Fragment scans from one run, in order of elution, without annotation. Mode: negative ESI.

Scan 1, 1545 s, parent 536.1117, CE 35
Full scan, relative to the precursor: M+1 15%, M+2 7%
341.1962 334
373.0928 371
374.1524 230
407.1204 357
408.0921 212
452.2099 331
453.2482 319
470.1523 999
471.1841 823
485.2870 210
502.1877 516
503.2318 413
518.1311 928
519.1669 829

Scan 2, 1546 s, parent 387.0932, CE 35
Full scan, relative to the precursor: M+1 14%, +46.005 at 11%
123.0097 81
138.0308 136
153.0398 876
196.9982 264
225.0043 999
267.0426 339
327.1422 43
341.1213 619
343.3175 74
369.1212 51

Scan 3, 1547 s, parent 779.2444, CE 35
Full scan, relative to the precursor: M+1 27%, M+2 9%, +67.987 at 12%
265.0284 125
283.1006 59
389.0640 47
397.2226 303
415.2732 89
529.2247 124
547.2438 327
687.3770 107
705.1763 56
719.2791 749
737.2064 743
747.3288 999
761.2194 119

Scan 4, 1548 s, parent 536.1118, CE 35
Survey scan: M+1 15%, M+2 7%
341.0922 266
373.1310 369
374.1465 251
407.0724 369
408.1699 222
452.2627 297
453.2612 305
470.1674 910
471.2128 820
485.1939 247
502.1469 567
503.1950 573
518.0794 842
519.1832 999

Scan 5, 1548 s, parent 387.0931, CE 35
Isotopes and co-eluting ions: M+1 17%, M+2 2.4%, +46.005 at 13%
123.0418 60
138.0932 99
153.0526 775
196.9596 379
225.0486 999
267.0829 386
297.0935 45
327.1084 72
341.0164 441
369.1288 48

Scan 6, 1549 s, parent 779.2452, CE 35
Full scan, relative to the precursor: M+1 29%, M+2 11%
265.1500 61
397.1161 324
511.3035 63
529.4206 130
547.1804 339
645.0960 65
648.4046 47
687.2197 96
705.2393 80
719.1631 688
729.1944 84
737.3503 620
747.2036 999
760.9296 68

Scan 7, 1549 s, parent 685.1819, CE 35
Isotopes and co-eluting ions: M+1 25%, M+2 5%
303.0369 66
345.1663 67
521.2157 169
522.2870 124
539.0566 76
581.2087 151
582.1406 138
625.2142 41
626.1271 50
667.0909 741
668.2388 999

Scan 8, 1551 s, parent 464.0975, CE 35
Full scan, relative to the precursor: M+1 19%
179.0324 135
210.1758 68
254.1269 418
256.1122 87
272.1746 564
288.0862 60
304.1909 56
306.1919 999
335.1805 143
418.0676 112
419.4953 72
432.1957 368
446.1460 255

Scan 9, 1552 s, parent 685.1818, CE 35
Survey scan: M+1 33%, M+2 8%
345.1309 42
521.0605 136
522.1673 121
540.0795 51
581.2461 101
582.2733 100
626.0724 64
667.1123 453
668.1483 999

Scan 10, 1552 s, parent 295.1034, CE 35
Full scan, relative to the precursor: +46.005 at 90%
114.8508 41
133.0309 40
161.0663 73
181.0647 68
234.9404 47
237.0791 72
249.1270 999
251.0806 153
276.9814 79

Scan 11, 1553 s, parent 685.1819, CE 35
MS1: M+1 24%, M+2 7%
302.9714 51
321.0829 71
345.0548 41
521.1604 173
539.0074 80
581.2495 140
667.1509 999

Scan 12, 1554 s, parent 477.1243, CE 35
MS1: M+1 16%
157.0314 102
161.0258 139
175.1249 125
217.0842 189
277.1318 211
301.2466 185
319.1824 214
337.1599 999
355.1358 79
417.2386 241
433.0696 104
441.3415 88
445.3935 69
459.2085 380

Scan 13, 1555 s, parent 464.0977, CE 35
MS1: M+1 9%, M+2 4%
179.0663 106
191.0609 60
210.1273 66
254.0322 496
255.9225 74
272.1819 553
288.0742 60
304.0734 95
306.1483 999
335.1440 139
418.0286 80
432.1281 214
446.1820 303

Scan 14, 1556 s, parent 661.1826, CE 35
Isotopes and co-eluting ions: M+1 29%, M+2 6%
411.2126 63
453.3129 54
471.2823 687
513.2632 176
567.2164 157
585.2921 417
601.2552 163
619.1727 112
629.2238 999
643.2629 237

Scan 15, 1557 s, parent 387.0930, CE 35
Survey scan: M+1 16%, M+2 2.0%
113.0153 173
119.0209 289
153.1172 506
154.0954 334
155.0083 295
196.9456 185
225.0851 537
226.0915 410
227.0663 999
267.1228 220
268.0094 240
343.2166 345
345.2468 211
371.1333 311

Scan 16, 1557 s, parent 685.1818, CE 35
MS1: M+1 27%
321.0878 67
521.1938 259
539.1764 76
581.1662 141
667.1843 999

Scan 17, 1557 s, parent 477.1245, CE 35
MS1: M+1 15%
156.9271 117
160.9789 140
175.0688 141
217.0256 183
276.9938 374
287.2202 138
319.1761 141
337.2030 999
417.1400 157
431.2153 94
433.1869 116
441.1385 97
445.2190 97
459.0832 618

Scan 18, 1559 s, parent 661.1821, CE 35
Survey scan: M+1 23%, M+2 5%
411.1772 44
453.1470 69
471.1884 673
495.1647 50
513.1646 183
567.2469 137
585.2386 385
601.2524 100
619.2587 140
629.1822 999
643.1594 261

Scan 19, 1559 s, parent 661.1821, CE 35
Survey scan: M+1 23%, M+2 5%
453.1288 73
471.2499 747
472.2037 236
513.1595 206
514.2823 72
567.2615 121
585.2127 382
586.1746 219
601.2006 127
619.2192 105
629.2017 999
630.1580 462
643.1691 227
644.2764 153

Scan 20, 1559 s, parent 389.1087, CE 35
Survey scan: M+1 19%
112.9945 241
118.9048 166
131.0080 220
143.0304 170
153.1165 207
154.0732 146
196.7993 222
226.0018 299
227.0943 999
234.9607 102
268.2020 118
343.2621 202
345.0185 144
371.0026 201

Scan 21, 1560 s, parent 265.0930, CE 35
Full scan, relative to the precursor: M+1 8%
85.0445 69
88.9942 211
100.9821 387
102.9728 999
112.9642 271
118.9943 197
130.9570 84
143.0875 181
145.0514 120
160.9700 141
164.8940 168
175.0822 74
177.1720 65
179.0184 359

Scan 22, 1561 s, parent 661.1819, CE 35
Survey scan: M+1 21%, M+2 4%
453.1597 75
471.1875 689
472.2150 151
495.1564 60
513.2114 200
567.2394 134
585.1536 390
586.2271 146
601.1725 119
619.1875 122
629.1660 999
630.2460 328
643.1844 270
644.3147 86

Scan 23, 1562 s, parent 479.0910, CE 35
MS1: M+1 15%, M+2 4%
197.0790 135
263.0754 57
284.0912 124
323.1629 63
350.1033 120
351.1876 65
357.2139 226
369.2237 674
395.1617 68
401.1683 297
413.2119 733
417.0787 59
435.1179 999
461.1265 190

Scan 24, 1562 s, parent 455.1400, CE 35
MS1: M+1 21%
322.9667 42
339.1779 999
361.1666 138
363.1457 87
365.2179 55
381.9674 57
408.4699 86
437.0125 303

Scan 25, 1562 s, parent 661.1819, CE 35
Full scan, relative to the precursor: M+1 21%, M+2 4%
471.1254 251
472.1490 577
473.2463 485
514.1667 139
515.2029 134
586.2371 246
587.3558 307
602.3889 112
603.2681 94
621.3201 137
630.1013 999
631.2668 979
644.3107 233
645.2939 224

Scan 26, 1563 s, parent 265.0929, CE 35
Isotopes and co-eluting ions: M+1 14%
84.9839 105
86.9720 64
88.9434 285
100.9407 288
103.0151 999
112.9539 316
119.0054 302
130.9581 59
143.0291 210
144.8673 172
160.8747 168
164.9802 72
175.0196 104
178.9724 309

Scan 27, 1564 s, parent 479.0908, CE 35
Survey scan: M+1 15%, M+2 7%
196.9678 97
284.1925 102
323.1584 64
325.2661 50
350.0858 83
351.2381 55
357.1867 232
369.2979 658
395.1953 68
401.1201 291
413.2402 754
435.2230 999
445.2340 83
461.0686 174

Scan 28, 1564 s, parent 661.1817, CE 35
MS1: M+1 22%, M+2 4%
471.1931 299
472.1601 484
473.2225 362
514.2065 157
515.2774 121
568.2200 133
569.2698 136
586.1781 347
587.2351 357
620.3477 118
630.2257 999
631.2386 806
644.2479 227
645.2416 229

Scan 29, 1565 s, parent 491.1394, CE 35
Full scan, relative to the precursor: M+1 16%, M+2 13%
271.7329 49
327.2121 48
375.1407 113
396.2053 49
397.1559 52
447.2018 347
473.1757 999

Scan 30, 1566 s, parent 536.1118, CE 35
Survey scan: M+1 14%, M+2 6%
254.0712 166
323.2033 117
341.1754 264
373.2034 319
383.2662 149
407.0838 254
426.2995 81
452.2482 389
458.2470 66
461.0436 71
470.2475 999
484.2814 228
502.1670 535
518.0943 837

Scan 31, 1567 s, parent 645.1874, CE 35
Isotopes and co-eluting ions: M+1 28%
435.2003 43
453.1904 97
513.1636 332
567.2639 243
585.2175 999
603.3705 45

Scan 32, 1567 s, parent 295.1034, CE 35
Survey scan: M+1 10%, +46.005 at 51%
89.0114 104
101.0300 163
113.0273 233
119.0691 150
130.9754 77
132.9390 100
142.9214 83
160.9430 146
179.0561 87
181.1921 71
237.1188 48
249.0279 999
251.1406 68
277.0817 86

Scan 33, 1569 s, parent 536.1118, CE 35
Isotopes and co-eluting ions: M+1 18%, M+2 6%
254.1200 178
323.0995 106
341.2202 324
373.2037 331
383.2260 137
407.1063 207
426.2904 70
435.1488 92
452.2048 362
458.3118 84
470.1651 999
484.1844 240
502.2467 528
518.0737 887

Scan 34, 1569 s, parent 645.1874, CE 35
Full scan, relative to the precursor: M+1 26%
435.2353 45
453.2557 124
513.2433 341
567.2501 289
585.1887 999
603.2963 67

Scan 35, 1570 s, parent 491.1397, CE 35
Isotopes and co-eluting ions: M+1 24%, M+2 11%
337.2920 52
374.9910 61
445.1158 42
447.2596 317
473.2501 999

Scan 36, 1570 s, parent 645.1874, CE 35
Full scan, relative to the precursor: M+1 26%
453.1024 64
454.1552 76
513.1861 189
514.2346 356
567.3758 104
568.2003 336
585.1520 284
586.1430 999
604.1528 73

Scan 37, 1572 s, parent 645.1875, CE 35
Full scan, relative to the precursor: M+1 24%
264.9478 299
397.2039 280
415.3029 201
511.3110 153
513.3765 124
514.4193 91
515.2534 170
529.1362 223
569.2315 233
586.5525 259
587.3217 724
605.3419 452
615.2032 999
629.2004 199

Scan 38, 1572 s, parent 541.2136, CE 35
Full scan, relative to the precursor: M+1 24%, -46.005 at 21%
309.0628 62
457.2314 42
495.2214 999
523.0779 88

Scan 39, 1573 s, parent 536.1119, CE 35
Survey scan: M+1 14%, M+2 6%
341.1929 200
375.2187 175
408.2422 181
409.1498 190
452.2002 200
470.2471 636
471.1935 302
472.2607 279
486.2365 161
502.1730 262
503.1750 176
504.2548 386
519.0964 208
520.1934 999

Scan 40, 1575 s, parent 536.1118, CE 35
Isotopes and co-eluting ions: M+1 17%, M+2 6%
341.0171 236
373.1091 155
375.1290 158
409.1228 239
452.2200 257
470.2349 703
471.1859 305
472.2774 293
486.2470 218
502.0736 232
503.1788 183
504.1956 447
519.0783 354
520.1075 999

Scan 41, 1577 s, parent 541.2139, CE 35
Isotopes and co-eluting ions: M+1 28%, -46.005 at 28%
457.3665 50
495.1812 999
523.1559 64

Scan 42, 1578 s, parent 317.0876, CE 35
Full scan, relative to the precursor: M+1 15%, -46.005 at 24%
227.1195 52
271.1578 999
299.0452 41

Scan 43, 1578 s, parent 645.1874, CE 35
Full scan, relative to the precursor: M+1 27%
436.2153 54
454.1933 156
513.4077 154
514.3015 341
567.2595 71
568.1942 305
585.1522 240
586.2827 999
604.2733 79

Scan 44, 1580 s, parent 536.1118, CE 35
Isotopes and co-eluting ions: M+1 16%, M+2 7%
341.1840 290
373.1250 324
374.2564 214
406.9824 271
408.0982 244
452.1025 332
453.2106 313
470.2025 999
471.3032 736
484.1709 198
502.1976 490
503.1718 436
518.1220 859
519.1518 789

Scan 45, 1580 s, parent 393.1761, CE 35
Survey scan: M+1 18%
178.9744 346
217.2549 125
246.1171 129
255.2497 136
268.9759 239
275.2227 92
295.2288 460
309.1552 679
315.0838 108
333.2065 82
338.1584 96
347.1378 999
348.8867 132
374.9616 349

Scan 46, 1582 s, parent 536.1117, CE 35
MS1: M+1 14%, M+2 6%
254.1214 164
323.1233 109
341.2171 274
373.1997 309
383.2457 141
407.0785 323
452.2520 322
470.2064 999
471.2396 237
484.1169 241
502.0761 593
503.2702 146
518.0818 886
519.0900 238

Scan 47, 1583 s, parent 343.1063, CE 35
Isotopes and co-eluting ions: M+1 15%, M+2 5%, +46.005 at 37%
279.0984 999
296.9395 66

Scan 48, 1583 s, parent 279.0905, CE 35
85.0277 84
97.0215 62
100.9892 999
112.9660 279
116.9429 141
125.0196 65
133.0564 180
159.0937 397
160.8744 189
261.1463 950

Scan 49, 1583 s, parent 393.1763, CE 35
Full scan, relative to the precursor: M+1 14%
118.8955 44
179.0434 167
268.9716 97
273.1263 46
289.3315 49
295.2338 399
309.1325 246
332.8499 49
347.1845 999
349.2240 103
375.2774 171

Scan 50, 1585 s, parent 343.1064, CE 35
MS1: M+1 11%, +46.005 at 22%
279.0879 999
296.8944 63

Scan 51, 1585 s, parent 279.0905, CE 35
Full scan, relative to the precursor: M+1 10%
84.9635 73
100.9990 959
112.8960 262
115.0371 44
117.0478 78
125.0273 86
133.0588 117
143.0564 44
158.9577 289
160.9621 144
225.0616 49
261.1019 999

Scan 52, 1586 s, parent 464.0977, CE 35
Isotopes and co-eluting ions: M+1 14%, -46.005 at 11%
179.0440 119
210.0750 73
254.1348 426
256.1297 75
272.0797 528
288.1596 47
304.1964 64
306.1329 999
335.1916 106
417.9731 73
432.1471 197
446.0786 217

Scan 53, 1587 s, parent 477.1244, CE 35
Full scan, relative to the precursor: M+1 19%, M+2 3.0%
157.0318 137
160.9257 97
170.9699 93
175.0702 149
179.0767 96
199.1195 77
216.9555 193
277.1549 280
301.1304 129
319.0754 197
337.1545 999
417.1752 218
458.2977 99
459.1621 392

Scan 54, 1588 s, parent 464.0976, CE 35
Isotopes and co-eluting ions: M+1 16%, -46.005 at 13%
179.0378 89
210.1245 72
254.0970 433
256.0677 78
272.1328 568
287.9760 76
303.9428 42
306.0986 999
335.1068 130
418.0316 77
432.1255 235
446.1580 220

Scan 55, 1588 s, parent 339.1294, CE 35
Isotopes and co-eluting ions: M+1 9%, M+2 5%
207.1534 185
235.1177 422
279.1573 105
292.2170 171
293.1046 999
297.2007 42
321.2173 204

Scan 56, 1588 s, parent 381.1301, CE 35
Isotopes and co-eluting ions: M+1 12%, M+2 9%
201.0791 74
219.1399 74
243.1390 114
261.2232 999
273.1186 63
363.2087 235

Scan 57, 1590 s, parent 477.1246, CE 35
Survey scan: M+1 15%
156.8936 187
175.0603 150
217.0505 260
277.0579 440
283.3383 127
287.1302 225
301.1666 223
319.0995 234
337.1413 999
415.2368 134
417.0907 257
429.1380 230
433.1372 202
459.2140 580

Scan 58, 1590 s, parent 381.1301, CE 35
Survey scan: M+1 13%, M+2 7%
201.0705 107
219.1794 59
243.1687 79
261.1851 999
273.0782 58
363.2282 336

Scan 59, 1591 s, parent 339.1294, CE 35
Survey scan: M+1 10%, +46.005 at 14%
179.0380 47
207.0847 138
235.0743 413
292.3466 296
293.1607 999
321.2354 157

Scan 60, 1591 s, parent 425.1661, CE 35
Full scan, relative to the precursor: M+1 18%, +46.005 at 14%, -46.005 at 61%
377.1469 418
379.2739 999
407.2069 56

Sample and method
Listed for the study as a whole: Petroselinum crispum, blank sample
MS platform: LTQ-FT (Thermo Fisher Scientific)
Run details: organism: Petroselinum crispum; treatment: greenhouse grown; tissue: shoot; cultivar: Paramount
Study: LC-MS analysis of parsley
